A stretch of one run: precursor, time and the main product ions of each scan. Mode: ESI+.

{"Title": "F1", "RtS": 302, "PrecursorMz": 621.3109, "data": [[117.010, 1], [223.052, 1], [271.209, 1], [279.117, 2], [307.110, 1], [321.027, 1], [335.179, 2], [377.089, 3], [433.156, 1], [453.124, 4], [479.166, 1], [501.327, 1], [509.183, 14], [519.328, 1], [535.236, 2], [561.345, 3], [563.456, 1], [565.247, 14], [591.299, 2], [619.323, 1], [621.311, 100]]}

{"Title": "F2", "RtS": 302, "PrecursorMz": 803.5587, "data": [[184.073, 18], [785.589, 100]]}

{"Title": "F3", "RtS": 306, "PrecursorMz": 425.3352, "data": [[57.073, 9], [149.099, 3], [172.980, 8], [205.161, 8], [233.152, 6], [257.120, 27], [311.200, 3], [312.171, 5], [313.180, 83], [369.243, 100], [425.339, 61]]}

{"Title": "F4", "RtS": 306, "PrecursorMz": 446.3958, "data": [[57.076, 3], [95.087, 5], [111.084, 4], [139.076, 22], [140.078, 3], [151.079, 4], [164.106, 5], [165.055, 6], [188.111, 4], [193.087, 7], [233.152, 15], [234.230, 4], [290.295, 10], [308.307, 21], [400.364, 3], [410.349, 3], [418.386, 5], [428.359, 17], [428.388, 100], [429.308, 5], [429.342, 4], [429.377, 5]]}

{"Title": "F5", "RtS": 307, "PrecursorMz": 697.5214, "data": [[219.173, 3], [369.354, 3], [383.327, 1], [383.340, 4], [514.427, 1], [514.456, 17], [595.369, 1], [600.456, 1], [610.468, 2], [637.294, 1], [638.451, 25], [652.373, 2], [655.312, 2], [662.485, 2], [695.272, 1], [695.307, 2], [697.522, 100]]}

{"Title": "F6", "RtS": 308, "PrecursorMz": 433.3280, "data": [[57.072, 8], [71.088, 11], [71.097, 1], [85.102, 26], [119.090, 25], [120.087, 4], [127.150, 10], [135.080, 6], [141.167, 25], [149.023, 43], [181.031, 7], [275.164, 8], [295.261, 6], [307.182, 12], [359.176, 13], [416.205, 7], [416.231, 42], [416.339, 10], [416.387, 14], [433.329, 100]]}

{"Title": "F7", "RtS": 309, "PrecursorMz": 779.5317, "data": [[113.139, 18], [149.022, 23], [184.073, 55], [279.163, 13], [369.350, 39], [383.325, 6], [391.283, 80], [392.293, 80], [397.346, 8], [719.266, 55], [719.289, 13], [737.286, 44], [744.622, 16], [761.422, 5], [761.529, 100], [762.525, 16], [762.614, 16]]}

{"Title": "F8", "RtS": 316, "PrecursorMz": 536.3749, "data": [[149.046, 80], [184.078, 10], [281.059, 98], [367.336, 14], [369.354, 77], [370.258, 42], [370.278, 28], [385.353, 14], [476.286, 64], [503.109, 33], [506.351, 49], [519.145, 100], [536.370, 85]]}

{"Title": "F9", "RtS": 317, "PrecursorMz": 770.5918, "data": [[147.115, 3], [184.073, 5], [219.175, 5], [331.190, 4], [349.200, 20], [351.224, 3], [365.319, 4], [367.212, 15], [367.336, 83], [369.351, 90], [370.366, 5], [383.332, 13], [384.335, 8], [385.341, 6], [699.531, 6], [717.543, 43], [735.553, 100], [752.582, 8], [753.563, 37], [770.586, 88]]}

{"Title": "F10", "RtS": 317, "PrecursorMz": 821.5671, "data": [[163.114, 4], [184.072, 7], [219.174, 58], [220.178, 12], [221.176, 7], [348.186, 5], [350.169, 5], [368.183, 8], [368.342, 4], [369.352, 6], [431.238, 3], [502.284, 5], [512.283, 5], [530.283, 14], [566.342, 7], [567.352, 13], [568.356, 14], [586.353, 17], [638.469, 4], [638.492, 6], [674.395, 4], [691.399, 5], [692.388, 19], [723.543, 10], [723.578, 6], [730.426, 4], [730.460, 5], [748.457, 40], [748.492, 6], [762.497, 9], [768.592, 5], [786.516, 36], [786.603, 6], [803.585, 12], [804.516, 100], [804.567, 4]]}

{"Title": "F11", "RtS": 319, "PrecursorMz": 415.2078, "data": [[119.086, 19], [151.074, 8], [191.102, 6], [205.119, 3], [362.196, 4], [374.351, 12], [397.320, 4], [415.206, 100]]}

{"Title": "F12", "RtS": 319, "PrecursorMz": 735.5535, "data": [[147.117, 3], [149.132, 2], [161.131, 3], [163.146, 2], [175.157, 4], [184.076, 2], [189.165, 2], [243.209, 3], [349.212, 4], [367.213, 10], [369.353, 46], [383.316, 2], [383.330, 8], [385.351, 3], [678.296, 2], [679.307, 4], [699.520, 3], [699.550, 1], [700.517, 1], [717.537, 16], [718.535, 5], [735.553, 100]]}

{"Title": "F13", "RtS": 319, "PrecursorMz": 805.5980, "data": [[184.075, 13], [185.079, 7], [186.078, 4], [369.359, 3], [785.597, 3], [787.596, 82], [788.534, 3], [805.604, 100]]}

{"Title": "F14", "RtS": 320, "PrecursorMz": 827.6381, "data": [[184.074, 20], [809.588, 100]]}

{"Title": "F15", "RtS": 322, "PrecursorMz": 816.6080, "data": [[184.073, 15], [219.174, 4], [369.352, 4], [564.342, 2], [743.447, 3], [798.599, 72], [799.511, 3], [816.596, 100]]}

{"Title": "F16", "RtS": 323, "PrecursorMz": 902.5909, "data": [[339.290, 7], [563.407, 54], [625.519, 100], [885.547, 18], [902.586, 85]]}

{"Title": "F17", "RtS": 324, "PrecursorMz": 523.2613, "data": [[107.049, 11], [117.072, 2], [131.053, 6], [131.085, 9], [144.064, 2], [145.067, 6], [145.081, 2], [159.017, 12], [159.080, 48], [215.082, 9], [253.123, 6], [358.992, 2], [465.344, 2], [523.260, 100]]}

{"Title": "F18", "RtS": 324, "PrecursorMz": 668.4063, "data": [[159.081, 13], [215.143, 6], [231.078, 6], [253.121, 11], [309.189, 6], [483.205, 4], [493.387, 3], [533.424, 4], [539.252, 11], [595.319, 78], [651.380, 100], [668.410, 18]]}

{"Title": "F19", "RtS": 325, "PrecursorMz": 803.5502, "data": [[184.073, 23], [185.076, 4], [219.175, 4], [350.173, 4], [365.251, 4], [370.354, 4], [413.267, 24], [494.265, 6], [550.327, 23], [568.341, 5], [750.533, 3], [768.495, 4], [785.589, 100], [786.503, 48]]}

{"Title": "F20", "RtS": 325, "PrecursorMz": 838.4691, "data": [[184.073, 9], [431.352, 100], [779.517, 4], [820.606, 31]]}

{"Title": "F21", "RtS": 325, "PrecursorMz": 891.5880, "data": [[161.091, 1], [163.109, 1], [217.154, 1], [217.167, 1], [219.173, 15], [219.207, 1], [362.166, 2], [363.184, 5], [413.266, 4], [501.394, 3], [524.253, 2], [525.247, 1], [551.399, 1], [552.422, 5], [564.334, 11], [581.336, 4], [614.517, 2], [631.338, 2], [632.353, 2], [687.370, 1], [743.448, 9], [782.481, 2], [782.505, 5], [799.502, 15], [799.535, 7], [804.545, 2], [856.596, 5], [874.542, 3], [891.578, 100]]}

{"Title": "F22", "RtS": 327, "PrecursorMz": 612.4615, "data": [[159.115, 2], [219.207, 2], [223.064, 3], [243.103, 2], [281.053, 7], [307.114, 6], [355.073, 7], [363.172, 19], [367.334, 12], [369.352, 16], [371.102, 3], [385.342, 5], [385.365, 2], [487.076, 2], [539.285, 7], [576.429, 3], [576.444, 2], [577.490, 5], [594.460, 16], [595.354, 52], [612.461, 100]]}

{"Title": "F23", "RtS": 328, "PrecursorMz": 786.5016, "data": [[149.135, 4], [184.074, 24], [193.079, 3], [219.175, 4], [233.225, 3], [257.229, 6], [287.282, 4], [347.178, 10], [350.173, 5], [365.195, 12], [367.333, 36], [368.340, 3], [369.351, 100], [370.356, 4], [371.356, 4], [379.212, 4], [383.202, 11], [383.326, 4], [384.335, 4], [385.352, 5], [396.238, 4], [401.212, 6], [429.374, 32], [447.350, 6], [447.362, 3], [494.271, 4], [550.315, 3], [589.479, 3], [683.276, 3], [715.525, 7], [733.541, 23], [751.550, 19], [768.592, 29], [769.552, 18], [769.589, 5], [786.492, 17]]}

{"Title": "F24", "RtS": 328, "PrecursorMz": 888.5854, "data": [[59.063, 4], [184.073, 4], [219.172, 5], [341.308, 1], [462.408, 2], [523.379, 8], [531.675, 3], [705.500, 3], [800.502, 18], [801.585, 2], [812.613, 17], [828.486, 6], [829.477, 8], [870.631, 8], [870.685, 7], [888.588, 100]]}

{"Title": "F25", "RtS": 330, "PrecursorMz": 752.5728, "data": [[100.114, 4], [293.214, 6], [365.322, 4], [367.208, 3], [367.336, 45], [369.350, 15], [381.317, 5], [383.331, 100], [384.334, 17], [385.341, 5], [413.263, 6], [461.293, 4], [479.303, 7], [551.426, 3], [579.546, 4], [605.472, 10], [653.437, 11], [681.503, 5], [681.542, 3], [693.435, 4], [699.530, 17], [717.537, 28], [734.545, 9], [734.589, 4], [735.554, 29]]}

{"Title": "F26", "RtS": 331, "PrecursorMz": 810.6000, "data": [[184.073, 19], [369.348, 3], [792.587, 62], [810.598, 100]]}

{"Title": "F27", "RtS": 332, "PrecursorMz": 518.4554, "data": [[87.990, 2], [88.113, 25], [147.114, 1], [167.071, 1], [201.171, 2], [213.166, 1], [255.209, 3], [261.257, 1], [287.252, 1], [325.288, 1], [367.334, 36], [369.380, 1], [370.249, 1], [385.344, 25], [421.353, 2], [431.345, 19], [483.361, 2], [483.387, 1], [501.390, 2], [518.454, 100]]}

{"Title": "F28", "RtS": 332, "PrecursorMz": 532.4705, "data": [[102.129, 34], [133.116, 9], [143.018, 9], [145.103, 4], [156.132, 2], [159.116, 9], [161.127, 2], [329.223, 12], [367.337, 47], [369.353, 16], [381.358, 19], [385.348, 26], [399.348, 27], [413.292, 6], [413.305, 4], [431.344, 12], [433.350, 2], [435.381, 4], [452.395, 8], [490.390, 9], [515.342, 13], [515.410, 32], [532.464, 100]]}

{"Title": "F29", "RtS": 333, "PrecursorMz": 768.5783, "data": [[184.072, 3], [243.209, 3], [333.210, 3], [347.189, 6], [365.195, 15], [367.337, 26], [369.350, 95], [383.208, 5], [383.332, 44], [715.524, 8], [733.547, 30], [750.546, 8], [751.548, 14], [768.573, 100]]}

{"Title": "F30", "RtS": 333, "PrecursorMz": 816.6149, "data": [[184.073, 19], [219.175, 12], [220.178, 4], [233.190, 4], [758.555, 3], [798.599, 100], [799.542, 5], [816.604, 98]]}

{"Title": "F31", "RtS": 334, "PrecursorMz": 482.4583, "data": [[82.064, 4], [133.088, 3], [177.114, 6], [252.268, 12], [264.268, 100], [282.276, 7], [282.291, 3], [283.172, 28], [446.434, 15], [447.387, 6], [464.444, 74], [465.379, 18], [482.456, 8]]}

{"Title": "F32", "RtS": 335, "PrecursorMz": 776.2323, "data": [[149.044, 1], [221.083, 1], [223.063, 5], [266.997, 4], [281.051, 12], [285.009, 1], [297.083, 5], [299.067, 3], [341.019, 12], [355.071, 34], [359.024, 2], [371.101, 36], [389.109, 2], [415.035, 2], [429.090, 20], [445.120, 18], [503.107, 14], [519.143, 3], [717.446, 1], [725.156, 2], [741.194, 14], [773.780, 2], [776.228, 100]]}

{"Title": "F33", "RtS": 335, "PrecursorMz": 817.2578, "data": [[59.061, 6], [179.106, 10], [184.074, 21], [219.173, 37], [220.187, 2], [221.177, 2], [233.186, 2], [235.175, 3], [346.178, 4], [355.101, 3], [363.183, 3], [369.357, 2], [370.349, 3], [446.371, 2], [449.209, 2], [470.242, 7], [480.281, 2], [526.287, 5], [536.347, 5], [575.407, 4], [582.339, 2], [582.360, 2], [632.316, 6], [688.385, 9], [688.412, 3], [730.540, 27], [744.440, 3], [754.506, 3], [776.585, 3], [782.521, 5], [798.583, 5], [798.606, 14], [799.606, 60], [800.515, 28], [800.561, 4], [817.258, 100]]}

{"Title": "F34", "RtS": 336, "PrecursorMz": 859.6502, "data": [[184.074, 10], [301.141, 1], [413.266, 32], [469.333, 10], [469.371, 2], [469.390, 2], [676.540, 2], [800.476, 2], [800.513, 2], [801.588, 3], [806.597, 2], [841.578, 7], [841.658, 4], [859.657, 100]]}

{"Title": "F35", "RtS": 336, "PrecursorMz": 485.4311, "data": [[59.063, 43], [321.011, 21], [359.196, 5], [467.291, 12], [467.348, 69], [467.371, 9], [485.432, 100]]}

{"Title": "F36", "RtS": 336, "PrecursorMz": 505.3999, "data": [[57.076, 5], [59.062, 86], [149.029, 5], [386.344, 6], [470.275, 25], [470.365, 31], [505.398, 100]]}

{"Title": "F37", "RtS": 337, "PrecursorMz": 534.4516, "data": [[88.114, 100], [165.071, 8], [205.184, 3], [311.197, 9], [397.045, 5], [439.128, 25], [461.354, 8], [517.341, 8], [517.372, 8], [534.447, 18]]}

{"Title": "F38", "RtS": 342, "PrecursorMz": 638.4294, "data": [[88.113, 22], [223.054, 3], [335.179, 3], [509.187, 22], [565.251, 14], [621.308, 83], [638.435, 100]]}

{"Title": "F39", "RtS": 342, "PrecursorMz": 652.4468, "data": [[102.128, 23], [151.150, 1], [189.176, 1], [261.218, 3], [267.124, 2], [335.266, 1], [339.293, 7], [351.173, 2], [367.337, 3], [369.357, 24], [383.340, 1], [429.192, 3], [599.499, 10], [617.500, 2], [617.523, 19], [635.352, 8], [635.377, 3], [635.435, 3], [635.457, 3], [635.491, 4], [652.446, 100]]}

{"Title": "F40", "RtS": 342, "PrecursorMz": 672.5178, "data": [[105.072, 10], [133.099, 3], [135.112, 3], [147.116, 4], [161.136, 4], [261.264, 3], [369.351, 76], [370.357, 5], [427.308, 10], [535.393, 15], [549.364, 4], [559.058, 5], [568.436, 21], [568.462, 5], [612.448, 24], [637.456, 8], [637.495, 5], [637.507, 16], [654.502, 5], [655.320, 8], [655.447, 100], [655.486, 14], [672.525, 91]]}

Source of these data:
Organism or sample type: Rattus norvegicus
Sample: material: plasma; time: 52 weeks of diet; method: reversed phase LC-QTOF; feeding state: Fed; genotype: high capacity runner; treatment: caloric restriction 40%
Data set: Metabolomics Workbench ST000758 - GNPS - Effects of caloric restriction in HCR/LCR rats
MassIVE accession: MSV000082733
